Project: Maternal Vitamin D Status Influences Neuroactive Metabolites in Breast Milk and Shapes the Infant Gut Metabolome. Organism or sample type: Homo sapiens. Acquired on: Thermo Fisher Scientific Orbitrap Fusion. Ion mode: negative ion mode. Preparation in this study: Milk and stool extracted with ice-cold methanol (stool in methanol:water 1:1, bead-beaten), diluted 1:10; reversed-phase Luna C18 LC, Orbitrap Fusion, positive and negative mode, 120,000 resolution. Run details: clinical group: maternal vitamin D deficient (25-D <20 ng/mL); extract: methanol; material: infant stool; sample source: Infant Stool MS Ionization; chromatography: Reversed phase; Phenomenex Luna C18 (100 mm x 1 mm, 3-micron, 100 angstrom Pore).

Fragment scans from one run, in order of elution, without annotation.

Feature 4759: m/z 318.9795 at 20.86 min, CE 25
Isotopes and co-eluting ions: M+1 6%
118.9923 / 390, 168.9893 / 958, 169.9928 / 61
202.0788 / 999, 202.1011 / 119, 202.1074 / 50
202.1137 / 32, 202.8888 / 31, 318.9798 / 595

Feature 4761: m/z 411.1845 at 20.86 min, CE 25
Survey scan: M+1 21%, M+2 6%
96.9598 / 44, 202.0253 / 30, 202.0431 / 23
202.0500 / 83, 202.0788 / 999, 202.1012 / 99
202.1074 / 34, 202.1136 / 35, 202.8881 / 21
411.1850 / 74

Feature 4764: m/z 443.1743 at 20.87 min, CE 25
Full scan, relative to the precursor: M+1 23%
201.0711 / 24, 202.0433 / 49, 202.0788 / 999
202.1012 / 100, 202.1074 / 46, 443.1753 / 155

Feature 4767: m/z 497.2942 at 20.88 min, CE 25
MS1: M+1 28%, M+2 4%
96.9599 / 149, 202.0501 / 95, 202.0788 / 999
202.1009 / 83, 202.1076 / 25, 202.1142 / 43
497.2942 / 458

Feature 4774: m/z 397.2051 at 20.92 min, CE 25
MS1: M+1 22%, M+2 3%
96.9598 / 86, 202.0444 / 39, 202.0497 / 48
202.0788 / 999, 202.1012 / 104, 202.1074 / 61
202.8881 / 38, 397.2055 / 365

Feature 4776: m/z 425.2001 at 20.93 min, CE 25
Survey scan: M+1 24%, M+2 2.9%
96.9598 / 104, 202.0446 / 38, 202.0498 / 66
202.0788 / 999, 202.1010 / 116, 202.1072 / 40
202.1146 / 23, 425.2007 / 360

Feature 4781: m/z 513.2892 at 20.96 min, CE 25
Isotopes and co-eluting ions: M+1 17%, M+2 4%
202.0497 / 102, 202.0788 / 999, 202.1011 / 100
202.1145 / 24, 202.8875 / 31, 513.2905 / 211

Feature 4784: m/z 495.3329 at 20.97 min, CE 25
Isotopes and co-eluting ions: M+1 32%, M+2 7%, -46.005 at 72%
202.0438 / 56, 202.0788 / 999, 202.1013 / 94
202.1075 / 54, 202.8858 / 22

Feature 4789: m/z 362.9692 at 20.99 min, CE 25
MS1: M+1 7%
118.9924 / 164, 168.9894 / 520, 202.0435 / 71
202.0788 / 999, 202.1010 / 94, 202.1076 / 39
202.8883 / 46, 318.9796 / 441, 319.9824 / 22

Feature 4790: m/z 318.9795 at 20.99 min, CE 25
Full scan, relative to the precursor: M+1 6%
118.9923 / 414, 168.9893 / 999, 202.0788 / 625
202.1010 / 69, 202.1077 / 42, 202.8867 / 32
318.9797 / 758

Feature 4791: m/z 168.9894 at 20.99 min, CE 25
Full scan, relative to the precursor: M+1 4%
66.9817 / 16, 80.0654 / 14, 102.0628 / 18
150.9380 / 26, 150.9618 / 14, 150.9699 / 14
165.1833 / 15, 168.9893 / 999

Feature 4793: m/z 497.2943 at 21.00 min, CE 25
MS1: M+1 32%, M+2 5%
96.9597 / 150, 202.0500 / 83, 202.0788 / 999
202.1010 / 97, 202.1076 / 31, 202.1136 / 31

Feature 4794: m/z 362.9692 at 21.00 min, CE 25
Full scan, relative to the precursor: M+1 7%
118.9923 / 128, 168.9893 / 371, 202.0788 / 999
202.1011 / 118, 202.1075 / 48, 202.1137 / 38
202.8883 / 36, 318.9798 / 371, 319.9830 / 31

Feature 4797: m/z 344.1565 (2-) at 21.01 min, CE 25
173.5468 / 32, 202.0788 / 999, 202.1010 / 123
202.1075 / 51, 202.1136 / 40, 280.9831 / 21
344.1568 / 352

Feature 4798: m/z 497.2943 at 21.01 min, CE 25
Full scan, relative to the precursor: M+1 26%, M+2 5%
96.9598 / 164, 202.0788 / 999, 202.1009 / 116
202.1078 / 42, 202.1137 / 38, 497.2949 / 631

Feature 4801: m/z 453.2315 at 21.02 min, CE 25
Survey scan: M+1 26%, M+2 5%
96.9599 / 24, 202.0788 / 999, 202.1011 / 118
202.1074 / 53, 202.1138 / 31, 407.2801 / 56
453.2321 / 359

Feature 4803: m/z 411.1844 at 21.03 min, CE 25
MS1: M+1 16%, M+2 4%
96.9597 / 78, 202.0194 / 22, 202.0501 / 82
202.0788 / 999, 202.1010 / 96, 202.1142 / 41
411.1852 / 185

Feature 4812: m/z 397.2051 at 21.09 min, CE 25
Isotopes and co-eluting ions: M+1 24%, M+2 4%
96.9599 / 136, 202.0442 / 47, 202.0788 / 999
202.1012 / 89, 202.1075 / 47, 202.8885 / 28
397.2051 / 463

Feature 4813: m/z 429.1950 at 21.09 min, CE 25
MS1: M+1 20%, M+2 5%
202.0445 / 37, 202.0499 / 80, 202.0788 / 999
202.1010 / 95, 202.1144 / 22, 202.8863 / 28
429.1959 / 147

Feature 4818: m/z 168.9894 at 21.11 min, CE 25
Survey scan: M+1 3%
68.9707 / 15, 91.0663 / 17, 160.0603 / 17
168.9893 / 999

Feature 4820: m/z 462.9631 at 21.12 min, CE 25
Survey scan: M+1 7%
168.9890 / 26, 202.0319 / 23, 202.0440 / 54
202.0500 / 81, 202.0788 / 999, 202.1012 / 105
401.3065 / 51, 419.3173 / 26

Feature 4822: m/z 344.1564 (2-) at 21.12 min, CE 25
96.9599 / 29, 173.5526 / 30, 201.2737 / 24
202.0439 / 72, 202.0501 / 66, 202.0788 / 999
202.1011 / 87, 202.1076 / 48, 202.1197 / 22
202.8892 / 27, 344.1566 / 493, 495.2776 / 23
513.2897 / 30

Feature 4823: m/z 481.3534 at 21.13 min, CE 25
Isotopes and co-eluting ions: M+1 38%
202.0438 / 59, 202.0501 / 57, 202.0788 / 999
202.1010 / 98, 202.1077 / 51, 202.1198 / 22
202.8864 / 37, 481.3549 / 21

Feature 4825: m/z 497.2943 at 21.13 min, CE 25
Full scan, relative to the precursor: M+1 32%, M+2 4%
96.9599 / 104, 202.0188 / 21, 202.0502 / 60
202.0788 / 849, 202.1011 / 71, 202.1075 / 35
497.2942 / 999

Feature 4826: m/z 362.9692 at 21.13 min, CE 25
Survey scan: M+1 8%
118.9923 / 96, 168.9893 / 353, 202.0788 / 999
202.1007 / 103, 202.1075 / 52, 202.1141 / 26
202.8887 / 22, 318.9798 / 445, 319.9829 / 34

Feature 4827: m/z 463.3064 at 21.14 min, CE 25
201.0710 / 21, 202.0433 / 38, 202.0788 / 999
202.1011 / 102, 202.1075 / 45, 202.8865 / 21
401.3067 / 106, 402.3093 / 29, 419.3177 / 127
420.3204 / 20, 463.3077 / 54

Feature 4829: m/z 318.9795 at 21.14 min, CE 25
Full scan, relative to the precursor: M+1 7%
118.9923 / 424, 168.9893 / 999, 202.0788 / 671
202.1011 / 73, 202.1075 / 38, 318.9797 / 933

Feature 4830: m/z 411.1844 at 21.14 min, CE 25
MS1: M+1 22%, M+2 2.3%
96.9597 / 70, 202.0433 / 57, 202.0788 / 999
202.1011 / 106, 202.1078 / 45, 411.1854 / 204

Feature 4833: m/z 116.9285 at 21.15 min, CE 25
73.0291 / 133, 99.9255 / 522, 116.9282 / 999

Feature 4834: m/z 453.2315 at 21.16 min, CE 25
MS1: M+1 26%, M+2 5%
96.9596 / 26, 202.0386 / 21, 202.0431 / 28
202.0788 / 999, 202.1009 / 83, 202.1079 / 44
202.8874 / 27

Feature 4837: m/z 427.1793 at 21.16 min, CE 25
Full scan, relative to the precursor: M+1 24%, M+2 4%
96.9598 / 25, 202.0381 / 31, 202.0433 / 28
202.0501 / 75, 202.0788 / 999, 202.1011 / 100
202.1074 / 38, 202.1136 / 24, 202.8871 / 32
427.1802 / 200

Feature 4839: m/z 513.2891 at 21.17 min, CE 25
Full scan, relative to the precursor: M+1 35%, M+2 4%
96.9599 / 25, 202.0788 / 999, 202.1012 / 107
202.1078 / 43, 202.8881 / 24, 513.2892 / 399

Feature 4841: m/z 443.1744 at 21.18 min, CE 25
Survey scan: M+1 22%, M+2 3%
202.0381 / 36, 202.0434 / 32, 202.0788 / 999
202.1010 / 85, 202.1078 / 49, 202.8885 / 21
443.1753 / 193

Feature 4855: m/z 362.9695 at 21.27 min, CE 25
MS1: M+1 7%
118.9924 / 166, 168.9893 / 502, 202.0439 / 62
202.0788 / 999, 202.1012 / 111, 202.1075 / 65
202.1198 / 30, 202.8865 / 31, 318.9798 / 434
319.9825 / 20

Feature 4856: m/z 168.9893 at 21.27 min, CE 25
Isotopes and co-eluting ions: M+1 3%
58.5302 / 16, 61.2807 / 13, 71.2303 / 15
95.3521 / 16, 99.5548 / 13, 99.7564 / 15
119.6550 / 15, 168.9893 / 999

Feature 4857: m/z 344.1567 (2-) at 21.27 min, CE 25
201.2735 / 21, 202.0501 / 64, 202.0788 / 999
202.1010 / 106, 202.1078 / 42, 202.1138 / 43
202.8890 / 27, 344.1568 / 425

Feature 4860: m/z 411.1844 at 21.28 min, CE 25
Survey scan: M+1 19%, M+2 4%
96.9598 / 79, 202.0384 / 27, 202.0431 / 34
202.0788 / 999, 202.1010 / 97, 202.1077 / 50
411.1854 / 270

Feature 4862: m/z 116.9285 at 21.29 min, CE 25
73.0290 / 148, 99.0084 / 21, 99.9255 / 537
116.9282 / 999

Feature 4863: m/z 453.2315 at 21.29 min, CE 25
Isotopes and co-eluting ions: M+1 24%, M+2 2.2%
96.9597 / 38, 202.0317 / 24, 202.0436 / 86
202.0788 / 999, 202.1013 / 97, 202.1075 / 53

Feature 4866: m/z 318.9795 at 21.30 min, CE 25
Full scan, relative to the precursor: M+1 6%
118.9923 / 393, 168.9893 / 999, 202.0788 / 639
202.1012 / 67, 202.1074 / 32, 202.1138 / 23
318.9798 / 778

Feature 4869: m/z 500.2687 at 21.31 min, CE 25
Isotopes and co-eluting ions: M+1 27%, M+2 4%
202.0498 / 89, 202.0788 / 999, 202.1013 / 106
202.1141 / 40, 202.8882 / 22

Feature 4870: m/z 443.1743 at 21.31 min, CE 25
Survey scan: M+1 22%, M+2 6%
202.0788 / 999, 202.1013 / 84, 202.1074 / 44
202.1135 / 28, 202.8868 / 33, 443.1748 / 323

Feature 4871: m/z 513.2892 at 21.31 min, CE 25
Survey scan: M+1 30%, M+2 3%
96.9598 / 25, 202.0319 / 25, 202.0788 / 999
202.0960 / 129, 202.1011 / 108, 202.1075 / 52
202.1138 / 33, 202.8871 / 41, 513.2900 / 423

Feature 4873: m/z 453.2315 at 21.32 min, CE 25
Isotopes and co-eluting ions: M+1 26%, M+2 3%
96.9598 / 31, 202.0788 / 999, 202.1012 / 101
202.1074 / 39, 202.1138 / 30, 407.2815 / 28
453.2326 / 241

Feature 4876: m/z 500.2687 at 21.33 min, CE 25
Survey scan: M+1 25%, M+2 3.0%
202.0501 / 82, 202.0788 / 999, 202.1011 / 91
202.1074 / 39, 202.1136 / 35, 202.8866 / 29
500.2702 / 223

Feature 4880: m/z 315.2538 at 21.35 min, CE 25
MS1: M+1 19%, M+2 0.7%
202.0788 / 999, 202.1009 / 103, 202.1080 / 54
297.2435 / 57, 313.2386 / 20, 315.2540 / 730

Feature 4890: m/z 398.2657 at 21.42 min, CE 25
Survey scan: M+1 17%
96.0087 / 49, 96.9598 / 46, 114.0194 / 68
131.0460 / 22, 202.0446 / 44, 202.0498 / 84
202.0788 / 999, 202.1010 / 92, 283.2393 / 104
398.2666 / 159

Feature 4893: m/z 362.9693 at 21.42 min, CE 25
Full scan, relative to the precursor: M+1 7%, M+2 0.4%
118.9924 / 208, 168.9893 / 544, 202.0389 / 27
202.0788 / 999, 202.1014 / 127, 202.1074 / 49
202.1136 / 38, 202.8881 / 30, 318.9798 / 644
319.9826 / 32

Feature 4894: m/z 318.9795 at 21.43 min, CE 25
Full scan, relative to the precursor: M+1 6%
118.9923 / 405, 168.9893 / 999, 202.0788 / 632
202.0960 / 82, 202.1007 / 55, 202.1078 / 35
202.8879 / 26, 318.9798 / 831

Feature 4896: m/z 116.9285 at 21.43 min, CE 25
73.0291 / 157, 99.0084 / 23, 99.9255 / 571
116.9282 / 999

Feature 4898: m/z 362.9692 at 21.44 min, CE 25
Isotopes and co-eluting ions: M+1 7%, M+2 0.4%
118.9924 / 116, 150.9382 / 21, 168.9893 / 407
169.9926 / 21, 202.0788 / 999, 202.1011 / 117
202.1075 / 48, 202.1134 / 30, 318.9799 / 275

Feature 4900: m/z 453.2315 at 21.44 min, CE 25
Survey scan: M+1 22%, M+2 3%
96.9599 / 48, 202.0502 / 72, 202.0788 / 999
202.1012 / 104, 202.1074 / 41, 202.1134 / 26
255.2334 / 24, 407.2790 / 40, 453.2315 / 737

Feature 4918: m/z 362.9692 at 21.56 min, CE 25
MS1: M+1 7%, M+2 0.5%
118.9924 / 160, 168.9893 / 535, 202.0788 / 999
202.1013 / 122, 202.1075 / 57, 318.9798 / 399
319.9837 / 36

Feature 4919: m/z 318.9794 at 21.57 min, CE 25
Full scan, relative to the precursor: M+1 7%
118.9923 / 425, 168.9893 / 999, 169.9926 / 23
202.0788 / 759, 202.1010 / 85, 202.1075 / 38
318.9797 / 873

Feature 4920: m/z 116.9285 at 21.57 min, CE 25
73.0291 / 133, 99.9255 / 514, 116.9282 / 999

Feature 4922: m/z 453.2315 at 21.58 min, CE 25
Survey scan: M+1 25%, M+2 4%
96.9598 / 48, 202.0501 / 74, 202.0788 / 999
202.1011 / 92, 202.1075 / 38, 202.1135 / 30
255.2337 / 25

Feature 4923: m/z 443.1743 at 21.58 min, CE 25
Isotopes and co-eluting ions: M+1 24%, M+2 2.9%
96.9598 / 67, 201.0708 / 20, 202.0379 / 36
202.0436 / 21, 202.0788 / 999, 202.1010 / 90
202.1078 / 43, 202.8886 / 29, 443.1748 / 327

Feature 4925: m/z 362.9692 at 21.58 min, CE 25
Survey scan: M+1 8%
118.9924 / 120, 168.9893 / 426, 169.9933 / 21
202.0788 / 999, 202.1012 / 101, 202.1075 / 62
202.1127 / 26, 202.1199 / 20, 318.9798 / 451
319.9835 / 31

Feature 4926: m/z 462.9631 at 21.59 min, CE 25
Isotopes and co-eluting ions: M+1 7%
168.9895 / 28, 202.0386 / 28, 202.0500 / 80
202.0788 / 999, 202.1010 / 103, 202.1137 / 24
202.8881 / 32, 418.9743 / 46

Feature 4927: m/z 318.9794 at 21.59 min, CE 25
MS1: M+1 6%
118.9923 / 402, 168.9893 / 910, 169.9928 / 46
202.0322 / 23, 202.0440 / 49, 202.0498 / 38
202.0788 / 999, 202.1011 / 124, 202.1074 / 59
202.8859 / 28, 318.9798 / 707

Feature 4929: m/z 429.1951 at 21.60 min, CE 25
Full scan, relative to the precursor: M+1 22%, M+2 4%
202.0442 / 40, 202.0788 / 999, 202.1010 / 99
202.1074 / 44, 429.1959 / 238

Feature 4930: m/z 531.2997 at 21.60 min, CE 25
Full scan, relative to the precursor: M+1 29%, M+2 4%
202.0443 / 41, 202.0500 / 64, 202.0788 / 999
202.1011 / 102, 202.1075 / 46, 531.2997 / 392

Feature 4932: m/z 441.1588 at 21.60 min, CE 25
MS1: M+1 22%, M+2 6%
201.0705 / 21, 202.0445 / 38, 202.0499 / 78
202.0788 / 999, 202.1010 / 94, 202.1074 / 42
202.8870 / 20, 441.1596 / 182

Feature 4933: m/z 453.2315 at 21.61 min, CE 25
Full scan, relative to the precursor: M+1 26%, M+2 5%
96.9599 / 50, 202.0500 / 97, 202.0788 / 999
202.1011 / 108, 202.1143 / 30, 407.2797 / 32
453.2314 / 308

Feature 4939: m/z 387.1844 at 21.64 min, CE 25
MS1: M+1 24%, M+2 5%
202.0435 / 71, 202.0788 / 999, 202.1010 / 94
202.1077 / 45, 202.8881 / 29, 387.1855 / 130

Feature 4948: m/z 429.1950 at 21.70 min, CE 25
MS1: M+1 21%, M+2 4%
202.0788 / 999, 202.1012 / 107, 202.1074 / 49
202.1137 / 31, 429.1951 / 323

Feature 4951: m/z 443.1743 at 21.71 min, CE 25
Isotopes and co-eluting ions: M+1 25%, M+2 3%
96.9597 / 95, 202.0434 / 54, 202.0788 / 999
202.1012 / 98, 202.1074 / 43, 202.8876 / 28
443.1753 / 292

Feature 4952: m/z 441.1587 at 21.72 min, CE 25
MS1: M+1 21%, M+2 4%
202.0435 / 65, 202.0788 / 999, 202.1012 / 104
202.1077 / 50, 202.8880 / 38, 441.1595 / 144

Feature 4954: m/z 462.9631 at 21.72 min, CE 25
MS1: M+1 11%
168.9894 / 27, 202.0257 / 22, 202.0788 / 999
202.1012 / 110, 202.1074 / 52, 218.9863 / 26
418.9744 / 30

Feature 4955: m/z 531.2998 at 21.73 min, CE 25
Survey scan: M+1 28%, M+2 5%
202.0437 / 58, 202.0500 / 61, 202.0788 / 999
202.1012 / 103, 202.1076 / 51, 202.8873 / 28
531.3000 / 446

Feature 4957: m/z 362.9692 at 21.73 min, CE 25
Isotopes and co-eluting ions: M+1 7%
118.9923 / 192, 168.9893 / 563, 202.0444 / 44
202.0788 / 999, 202.1008 / 100, 202.1075 / 54
202.8887 / 35, 318.9797 / 609

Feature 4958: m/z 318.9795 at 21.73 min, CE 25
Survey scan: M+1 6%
118.9923 / 420, 168.9893 / 999, 202.0788 / 725
202.1012 / 86, 202.1075 / 35, 318.9797 / 832

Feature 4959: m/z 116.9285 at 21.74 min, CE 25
73.0291 / 144, 99.9255 / 564, 116.9282 / 999

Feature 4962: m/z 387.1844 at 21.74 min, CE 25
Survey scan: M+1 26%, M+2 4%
202.0501 / 72, 202.0788 / 999, 202.1012 / 99
202.8868 / 22, 387.1852 / 55

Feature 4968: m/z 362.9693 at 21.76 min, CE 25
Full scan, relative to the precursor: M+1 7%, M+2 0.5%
118.9924 / 116, 168.9894 / 366, 169.9928 / 25
202.0443 / 50, 202.0500 / 76, 202.0788 / 999
202.1011 / 98, 202.1075 / 40, 318.9796 / 302

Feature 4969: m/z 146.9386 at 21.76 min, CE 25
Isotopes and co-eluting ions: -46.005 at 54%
52.1288 / 644, 58.9585 / 884, 81.9608 / 695
85.2860 / 692, 85.7368 / 796, 102.9485 / 999
109.2848 / 713, 110.6587 / 733, 111.7224 / 721

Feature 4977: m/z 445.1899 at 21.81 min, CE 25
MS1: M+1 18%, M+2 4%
96.9599 / 22, 202.0499 / 76, 202.0788 / 999
202.1012 / 92, 202.1137 / 28, 202.8868 / 22

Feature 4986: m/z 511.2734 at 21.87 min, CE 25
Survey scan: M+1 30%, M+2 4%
96.9598 / 42, 202.0505 / 57, 202.0788 / 999
202.1010 / 95, 202.1078 / 43, 202.8873 / 27
511.2746 / 185

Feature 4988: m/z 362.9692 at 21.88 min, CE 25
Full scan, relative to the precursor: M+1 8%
118.9923 / 176, 168.9893 / 519, 169.9927 / 20
202.0788 / 999, 202.1013 / 118, 202.1073 / 49
202.1136 / 33, 318.9797 / 681, 319.9831 / 42

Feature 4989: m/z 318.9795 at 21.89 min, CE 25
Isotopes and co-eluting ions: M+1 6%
118.9923 / 433, 168.9893 / 999, 202.0429 / 21
202.0788 / 708, 202.1011 / 72, 202.1077 / 41
202.8876 / 21, 318.9797 / 780

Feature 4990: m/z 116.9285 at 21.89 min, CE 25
73.0291 / 134, 99.0083 / 13, 99.9255 / 492
116.9282 / 999

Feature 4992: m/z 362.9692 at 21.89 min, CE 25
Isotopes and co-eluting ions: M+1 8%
118.9923 / 160, 168.9893 / 380, 202.0788 / 999
202.1012 / 111, 202.1075 / 51, 202.1136 / 44
318.9796 / 278, 319.9832 / 24

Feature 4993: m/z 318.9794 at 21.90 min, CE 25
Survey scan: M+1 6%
118.9923 / 392, 168.9893 / 999, 169.9928 / 59
202.0386 / 28, 202.0788 / 941, 202.1012 / 99
202.1075 / 50, 202.1136 / 35, 318.9798 / 764

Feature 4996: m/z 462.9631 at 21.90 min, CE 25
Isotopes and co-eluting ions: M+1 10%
168.9893 / 42, 202.0387 / 29, 202.0432 / 26
202.0504 / 59, 202.0788 / 999, 202.1012 / 88
202.1078 / 45, 202.1134 / 24, 202.8871 / 29
218.9861 / 38, 418.9743 / 40

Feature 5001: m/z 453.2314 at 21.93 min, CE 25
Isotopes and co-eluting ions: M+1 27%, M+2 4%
96.9599 / 26, 196.0380 / 65, 202.0788 / 999
202.1011 / 107, 202.1075 / 56, 202.1136 / 32
202.8875 / 31, 255.2331 / 522, 256.2368 / 108

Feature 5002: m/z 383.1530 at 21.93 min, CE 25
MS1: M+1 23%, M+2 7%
96.9597 / 48, 202.0382 / 37, 202.0430 / 21
202.0788 / 999, 202.1013 / 106, 202.1072 / 47
202.1135 / 28, 202.8893 / 34, 383.1537 / 116

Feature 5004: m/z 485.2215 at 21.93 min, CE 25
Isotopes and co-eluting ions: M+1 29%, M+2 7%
202.0382 / 35, 202.0501 / 83, 202.0788 / 999
202.1012 / 108, 202.1078 / 33, 202.1136 / 40
485.2223 / 133

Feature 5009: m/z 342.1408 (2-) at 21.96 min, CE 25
202.0435 / 68, 202.0788 / 999, 202.1012 / 95
202.1078 / 59, 342.1416 / 127

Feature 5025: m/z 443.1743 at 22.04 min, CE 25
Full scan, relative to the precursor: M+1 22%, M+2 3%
96.9597 / 40, 202.0316 / 28, 202.0443 / 34
202.0788 / 999, 202.1012 / 107, 202.1073 / 42
202.8861 / 23, 443.1754 / 231

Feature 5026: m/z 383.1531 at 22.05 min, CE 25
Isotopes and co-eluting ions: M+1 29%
96.9598 / 52, 202.0497 / 99, 202.0788 / 999
202.1013 / 104, 202.1143 / 32, 202.8883 / 44
383.1540 / 168

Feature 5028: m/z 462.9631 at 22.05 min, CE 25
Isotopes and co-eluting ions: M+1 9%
168.9893 / 41, 202.0500 / 87, 202.0788 / 999
202.1012 / 111, 202.1143 / 29, 218.9864 / 45
418.9740 / 48
